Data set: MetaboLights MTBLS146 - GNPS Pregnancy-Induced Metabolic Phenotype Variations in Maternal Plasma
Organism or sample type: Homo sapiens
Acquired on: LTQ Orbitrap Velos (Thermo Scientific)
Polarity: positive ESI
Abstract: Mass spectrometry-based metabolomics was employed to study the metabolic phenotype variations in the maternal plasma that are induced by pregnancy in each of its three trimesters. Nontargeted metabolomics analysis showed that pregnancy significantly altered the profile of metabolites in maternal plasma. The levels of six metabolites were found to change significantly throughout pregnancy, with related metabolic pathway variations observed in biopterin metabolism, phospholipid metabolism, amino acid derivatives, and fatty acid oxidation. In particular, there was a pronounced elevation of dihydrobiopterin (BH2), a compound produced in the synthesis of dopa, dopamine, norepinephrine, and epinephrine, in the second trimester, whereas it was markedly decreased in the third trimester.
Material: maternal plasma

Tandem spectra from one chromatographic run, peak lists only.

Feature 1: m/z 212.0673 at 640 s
strong (>30%): 168.1124 184.1589 193.1615 194.0942
medium (5-30%): 109.1453 127.0402 147.1154 153.1910 155.0905 157.1875 164.1301 165.0596 175.1272 179.1917 180.1881 181.1148 183.0761 195.1207

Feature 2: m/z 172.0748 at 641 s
strong (>30%): 55.0738 130.0844
medium (5-30%): 88.1013 154.0921
weak (<5%): 116.1499 131.1100 143.9218 145.1670 155.0918

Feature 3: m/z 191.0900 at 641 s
strong (>30%): 130.1031 131.0946 173.0820
medium (5-30%): 172.1264
weak (<5%): 148.1881 160.9847

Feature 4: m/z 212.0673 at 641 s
strong (>30%): 168.1479 194.1548
medium (5-30%): 99.1352 135.1570 149.1198 154.1010 166.1911 169.0830 170.1111 176.1479 181.2176 183.1669 184.1422 193.2025 195.9885 197.1100
weak (<5%): 72.0882 147.1794

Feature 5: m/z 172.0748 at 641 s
strong (>30%): 55.0330 130.0962
medium (5-30%): 154.0392 155.1451
weak (<5%): 88.0818 102.1252 131.1133 139.9210 144.0683 145.0633

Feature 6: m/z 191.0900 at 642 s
strong (>30%): 130.1160 131.0968 173.0537
medium (5-30%): 172.1107
weak (<5%): 148.1211 161.0154

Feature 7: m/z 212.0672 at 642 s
strong (>30%): 168.1139 193.1651 194.2449
medium (5-30%): 111.1021 128.1639 147.1877 151.1926 152.1984 169.0905 170.1141 176.1386 180.0421 181.2298 183.1113 184.1512 186.1192 195.1661 197.1357

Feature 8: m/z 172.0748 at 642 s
strong (>30%): 130.0881
medium (5-30%): 54.9842 88.0876 154.0647 155.1595
weak (<5%): 131.0551 140.1354 144.1516 145.0843

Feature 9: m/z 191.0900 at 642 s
strong (>30%): 130.1423 131.1273 173.0904
medium (5-30%): 172.1245
weak (<5%): 148.1900 161.0067

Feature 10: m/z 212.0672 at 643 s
strong (>30%): 168.0103 194.1425
medium (5-30%): 114.1273 127.1368 128.1676 153.1242 165.1927 166.1872 170.1760 176.1596 179.0532 180.1049 181.1057 184.1378 193.1390 195.2300 195.9872 197.1710

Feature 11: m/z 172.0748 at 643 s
strong (>30%): 55.0044 130.0723
medium (5-30%): 154.0884 155.1414
weak (<5%): 131.1745 140.0716 145.1930

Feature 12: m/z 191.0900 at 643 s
strong (>30%): 130.1135 131.0945 173.1073
medium (5-30%): 172.1270
weak (<5%): 148.1308 161.0195

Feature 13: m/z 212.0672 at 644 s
strong (>30%): 168.0251 194.0928
medium (5-30%): 147.1847 169.1040 170.1676 175.1626 179.1870 183.1667 184.1682 185.0866 193.1712 195.1986 197.1743
weak (<5%): 127.1351 144.1764 156.1344 166.1624 182.2054

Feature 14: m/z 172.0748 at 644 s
strong (>30%): 54.9930 130.0519
medium (5-30%): 154.0620 155.0478
weak (<5%): 100.0821 126.1681 127.1357 129.1470 130.9834 140.1036 144.0248 145.0925 157.1384

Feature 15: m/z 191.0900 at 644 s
strong (>30%): 130.1258 131.0998 173.0917
medium (5-30%): 172.0813
weak (<5%): 145.1472 148.1504 160.9541 163.1066

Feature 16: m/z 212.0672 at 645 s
strong (>30%): 168.1308 180.1125 193.1964 194.1339
medium (5-30%): 130.1366 135.1803 137.1232 152.0723 166.1775 169.1897 176.1134 179.1621 181.2028 183.1672 184.2077 185.0632 195.1509 197.1474

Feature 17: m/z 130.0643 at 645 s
strong (>30%): 87.0766 88.0873
medium (5-30%): 59.0783 99.1307 101.0607 115.0593 116.0275

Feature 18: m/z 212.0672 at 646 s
strong (>30%): 168.1830 194.0766
medium (5-30%): 149.1796 154.1965 166.1646 167.0841 169.1137 170.1229 175.1874 176.1908 179.0005 180.1568 181.1192 183.1042 184.1882 193.1136 195.0588 197.1711

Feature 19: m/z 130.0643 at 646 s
strong (>30%): 87.0304 88.0888 99.0348 102.0755
medium (5-30%): 61.0687 88.9331 93.1059 121.0230

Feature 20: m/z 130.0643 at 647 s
strong (>30%): 84.0686
medium (5-30%): 86.0896 87.0659 88.0847 97.0829 99.0269 103.1181 112.1217 113.1377
weak (<5%): 75.0783 100.0144 113.9397

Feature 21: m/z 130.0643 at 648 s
strong (>30%): 87.0863 98.0720 111.9600 113.0863
medium (5-30%): 85.1064 99.0084 101.1070 127.1086
weak (<5%): 56.0683 57.0637 59.0796 59.9052 115.0277

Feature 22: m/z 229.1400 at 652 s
strong (>30%): 129.1415 147.0894 211.1367
medium (5-30%): 111.0984 187.1165 193.1316 197.0730 201.0842
weak (<5%): 83.0936 88.1085 101.1221 173.2037 183.0703 185.1676 186.1276 199.0961 212.1804 214.2119

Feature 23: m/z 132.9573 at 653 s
strong (>30%): 89.0088 101.0382 105.1253
medium (5-30%): 87.1070
weak (<5%): 90.0366 91.0714 115.0874 119.0467

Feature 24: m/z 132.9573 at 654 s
strong (>30%): 88.9565 101.0147 105.0922
medium (5-30%): 87.0685 88.0611
weak (<5%): 86.0889 90.1045 91.1044 106.1287 115.1012

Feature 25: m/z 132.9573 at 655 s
strong (>30%): 88.9852 101.0335 105.0920
weak (<5%): 90.0716 91.1061 119.0825

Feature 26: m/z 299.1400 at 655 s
strong (>30%): 271.2155
medium (5-30%): 198.1485 212.1653 225.1355 226.1690 227.1737 238.1606 239.1835 240.1666 253.1977 254.1913 255.1937 256.2112 257.1974 272.2046 281.2325 282.1684 284.1845

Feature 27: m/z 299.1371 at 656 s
strong (>30%): 271.2516
medium (5-30%): 198.1453 211.1724 212.1841 225.1781 226.1724 227.2146 238.2379 239.2140 240.2238 254.2369 255.2365 256.2625 257.2607 272.2767 281.2856 282.2479 284.2491

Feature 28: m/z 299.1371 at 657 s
strong (>30%): 271.2459
medium (5-30%): 198.1042 212.1626 225.1833 226.1785 238.2056 239.1964 240.2139 253.2417 254.2217 255.2319 256.2137 257.2306 269.2194 272.2169 281.2608 282.2295 284.2148

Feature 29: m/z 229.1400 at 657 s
strong (>30%): 147.0784 211.1157
medium (5-30%): 111.1084 129.0902 169.1578 187.1352 193.1364 197.1194 201.0628 212.1594
weak (<5%): 83.0979 145.0934 161.0995 173.1830 183.1701 194.1688 199.0988 213.9710

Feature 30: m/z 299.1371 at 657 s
strong (>30%): 271.2309
medium (5-30%): 198.1233 211.1363 212.1594 225.1513 226.1897 238.1832 239.1951 240.1799 253.2255 254.2122 255.2120 256.2129 257.2215 272.2228 281.2780 282.2068 284.2062

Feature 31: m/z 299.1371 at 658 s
strong (>30%): 271.1863
medium (5-30%): 198.1126 211.1377 212.1234 225.1265 226.1536 227.1332 238.1649 239.1640 240.1653 254.1668 255.1963 256.2273 257.1922 272.1976 281.2288 282.1559 284.1689

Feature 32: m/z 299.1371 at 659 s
strong (>30%): 271.1836
medium (5-30%): 198.0941 211.1125 212.1306 225.1056 226.1390 238.1891 239.1676 240.1793 253.1788 254.1840 255.2104 256.2099 257.1911 272.1721 281.2334 282.2074 284.1835

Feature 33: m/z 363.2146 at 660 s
strong (>30%): 309.2827 327.2946 345.2890
medium (5-30%): 121.0957 241.1871 249.2140 251.2182 263.2225 267.2596 269.2727 279.2608 281.2455 285.2776 291.2224 297.2764 299.2806 315.2552
weak (<5%): 225.1846

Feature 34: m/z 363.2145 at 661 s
strong (>30%): 309.2686 327.2774 345.2598
medium (5-30%): 121.0875 241.1994 249.1924 251.2021 263.2465 267.2362 269.2283 279.2366 281.2133 285.2677 291.2574 297.2828 299.2719 315.2991
weak (<5%): 147.1370

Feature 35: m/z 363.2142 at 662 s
strong (>30%): 309.2839 327.3233 345.2921
medium (5-30%): 121.1107 223.1707 241.2085 249.2503 251.2419 263.3016 267.2813 269.2563 279.2861 281.2753 285.2567 291.2791 297.2797 299.2485 315.2781

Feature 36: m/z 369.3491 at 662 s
strong (>30%): 135.1649 147.1571 149.1749 161.1555 175.1713 189.2067 203.1743 215.1863 229.2715 233.2917 243.2872 257.3068 259.3187 273.3401
medium (5-30%): 163.1716 217.2348 219.2667 313.3811

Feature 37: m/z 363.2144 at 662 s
strong (>30%): 309.2568 327.2723 345.2369
medium (5-30%): 121.0802 223.1487 241.1758 249.2684 251.1978 263.1605 267.2049 269.2301 279.2517 281.2133 285.2293 291.2312 297.2478 315.2773
weak (<5%): 225.1876

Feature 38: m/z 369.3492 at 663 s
strong (>30%): 135.1394 147.1385 149.1306 161.1610 175.1564 189.1746 203.1634 215.1664 233.2361 243.2513 257.2792 259.2899 287.3310
medium (5-30%): 205.1857 217.2143 219.2332 229.2001 247.2525

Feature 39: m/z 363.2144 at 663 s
strong (>30%): 309.3047 327.3299 345.3311
medium (5-30%): 121.1191 223.2018 241.2414 249.2532 251.2635 267.2715 269.3147 279.3089 281.2675 291.3029 297.3072 299.2935 315.3452
weak (<5%): 225.2271 285.2852

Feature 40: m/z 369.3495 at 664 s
strong (>30%): 135.1474 147.1448 161.1501 175.1474 189.1602 203.1789 215.1789 229.2299 233.2587 243.2770 257.2959 259.2862 273.2879 287.3488
medium (5-30%): 149.1407 219.2216 247.2918 351.1815

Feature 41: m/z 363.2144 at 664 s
strong (>30%): 309.2815 327.2854 345.2815
medium (5-30%): 121.1164 223.1783 241.2365 249.2055 251.1852 263.2159 267.2437 269.2463 279.2285 281.2363 285.2822 291.2448 297.2729 299.2395 315.2890

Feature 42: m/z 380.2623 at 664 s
strong (>30%): 210.0384 280.1648
medium (5-30%): 139.0171 167.0045 181.0279 209.0728 279.1927
weak (<5%): 121.0145 134.9823 153.0032 167.9930 183.0872 297.1668 336.2668 362.2525 363.1949

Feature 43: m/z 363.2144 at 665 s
strong (>30%): 309.2695 327.2797 345.2751
medium (5-30%): 121.0927 223.1957 239.1876 241.2084 249.2246 251.2805 267.2471 269.2636 279.2673 281.2438 285.2385 291.2412 297.2523 299.2489 315.2762

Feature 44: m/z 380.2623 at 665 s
strong (>30%): 210.0558
medium (5-30%): 139.1021 167.0456 181.0372 209.1143 279.2461 280.2273
weak (<5%): 121.0178 135.0385 153.0003 183.0088 297.2274 336.3376 352.4048 362.3261 363.4074

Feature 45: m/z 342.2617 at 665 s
strong (>30%): 283.2300
medium (5-30%): 163.1523 181.1509
weak (<5%): 107.1064 111.0812 121.1632 144.1337 157.0585 199.1623 283.8752 310.3645 323.6914 324.3466 325.2469

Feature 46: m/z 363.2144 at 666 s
strong (>30%): 309.2937 327.2884 345.3070
medium (5-30%): 121.1009 223.1596 225.2077 241.2348 249.2387 251.2441 267.2438 269.2530 279.2775 281.2533 285.2965 291.2547 297.2809 299.3112 315.2793

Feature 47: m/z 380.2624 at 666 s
strong (>30%): 210.0584
medium (5-30%): 139.0067 167.0092 181.0482 209.0658 279.2278 280.2178
weak (<5%): 121.0159 135.0286 153.0239 167.9677 183.0038 297.1855 336.2764 361.3253 362.3564

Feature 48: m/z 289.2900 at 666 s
strong (>30%): 106.1188
medium (5-30%): 88.0919 107.1082
weak (<5%): 89.0983 102.1102 244.2591

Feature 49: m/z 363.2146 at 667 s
strong (>30%): 309.2549 327.2878 345.2666
medium (5-30%): 121.0927 223.1760 241.1755 249.1652 251.2067 267.2245 269.2586 279.2221 281.2360 291.2614 297.2607 299.2878 315.2947
weak (<5%): 225.1963 263.2343

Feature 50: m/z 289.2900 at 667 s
strong (>30%): 106.1282
medium (5-30%): 107.1140
weak (<5%): 85.1105 89.1036 244.2616

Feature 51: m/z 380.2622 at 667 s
strong (>30%): 210.0727
medium (5-30%): 139.0107 167.0542 181.0488 209.1141 279.2404 280.2127
weak (<5%): 121.0373 135.0253 153.0156 183.0285 297.2169 336.2975 361.4475 362.3167

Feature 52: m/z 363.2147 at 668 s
strong (>30%): 309.3301 327.3211 345.3419
medium (5-30%): 121.1165 223.2054 241.2487 249.2530 251.2796 267.2946 269.2740 279.2926 281.2369 285.3034 291.2986 297.3135 299.2899 315.3029
weak (<5%): 225.1958

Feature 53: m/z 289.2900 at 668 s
strong (>30%): 106.1415
medium (5-30%): 107.1213 271.3290
weak (<5%): 89.1214 102.1215 244.3076

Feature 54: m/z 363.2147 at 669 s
strong (>30%): 309.3148 327.3115 345.2569
medium (5-30%): 121.0986 223.1689 225.2001 241.2340 249.2147 251.2335 267.2527 269.2680 279.2447 281.2370 285.2408 291.2663 297.2780 299.3077 315.2734

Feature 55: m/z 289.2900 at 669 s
strong (>30%): 106.1411 270.3527
medium (5-30%): 88.1340 102.1572 107.1002 244.3330 271.3557
weak (<5%): 85.1597 89.1002 245.4265

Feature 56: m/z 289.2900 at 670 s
strong (>30%): 107.1283
medium (5-30%): 89.1158 271.9812
weak (<5%): 145.1752 177.1980 185.1932 189.2437 202.2449 246.1325 257.1400 261.2183 268.9875 272.8783

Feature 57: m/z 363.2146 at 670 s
strong (>30%): 309.2673 327.2856 345.2930
medium (5-30%): 121.1128 223.1596 241.2216 249.2062 251.2041 267.2275 269.2245 279.2112 281.2343 285.2505 291.2357 297.2630 299.2781 315.2647
weak (<5%): 263.2332

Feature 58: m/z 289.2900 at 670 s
strong (>30%): 106.1460
medium (5-30%): 107.1268
weak (<5%): 89.1247

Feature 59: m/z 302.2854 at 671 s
strong (>30%): 132.1059 201.1609 202.1500 285.2490
medium (5-30%): 104.0744 131.1209 173.1490 183.1501 207.1490 228.2294 246.2619
weak (<5%): 103.0734 141.1322 150.1078 155.1178 158.1605 219.1563 220.1706

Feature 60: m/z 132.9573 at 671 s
strong (>30%): 88.9427 101.0970 105.0780
medium (5-30%): 87.0816
weak (<5%): 90.0062
